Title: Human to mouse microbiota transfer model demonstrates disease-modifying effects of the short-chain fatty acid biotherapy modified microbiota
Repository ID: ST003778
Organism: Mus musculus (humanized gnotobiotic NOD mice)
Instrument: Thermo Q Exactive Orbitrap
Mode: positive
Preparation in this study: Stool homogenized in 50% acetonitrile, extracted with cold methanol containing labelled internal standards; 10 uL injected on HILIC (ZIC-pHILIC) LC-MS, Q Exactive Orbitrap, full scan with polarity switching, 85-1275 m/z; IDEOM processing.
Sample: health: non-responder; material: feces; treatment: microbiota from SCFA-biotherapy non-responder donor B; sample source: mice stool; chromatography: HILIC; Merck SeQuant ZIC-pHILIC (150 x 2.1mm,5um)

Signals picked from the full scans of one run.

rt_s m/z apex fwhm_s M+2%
460 549.294 2.2e6 9 -
460 350.174 2.1e6 9 -
460 227.151 2.0e6 6 -
460 274.176 1.8e6 8 -
460 337.140 1.6e6 22 -
460 309.180 1.6e6 10 -
460 320.113 1.6e6 20 -
460 319.203 1.5e6 15 -
460 375.190 1.3e6 7 -
460 330.204 1.2e6 10 -
460 360.275 1.1e6 7 -
460 343.130 1.0e6 13 -
461 258.134 5.3e6 12 -
461 252.124 4.7e6 13 -
461 193.123 4.3e6 5 -
461 325.139 4.3e6 20 -
461 367.150 4.1e6 14 -
461 284.127 3.4e6 9 -
461 174.113 3.0e6 9 -
461 335.161 2.5e6 31 -
461 313.119 2.3e6 11 -
461 356.133 2.1e6 74 -
461 423.177 2.1e6 28 -
461 409.165 1.9e6 12 -
461 368.133 1.8e6 37 -
461 133.102 1.4e6 5 -
461 464.204 1.2e6 7 -
461 190.051 1.2e6 9 -
461 532.249 1.1e6 8 -
461 312.159 1.1e6 25 -
462 248.093 5.0e6 10 -
462 118.087 3.2e6 11 -
462 317.113 3.1e6 14 -
462 292.118 2.7e6 18 -
462 186.113 2.4e6 29 -
462 263.103 2.4e6 10 -
462 255.107 2.1e6 19 -
462 222.078 2.0e6 54 -
462 218.139 1.7e6 12 -
462 364.224 1.7e6 11 -
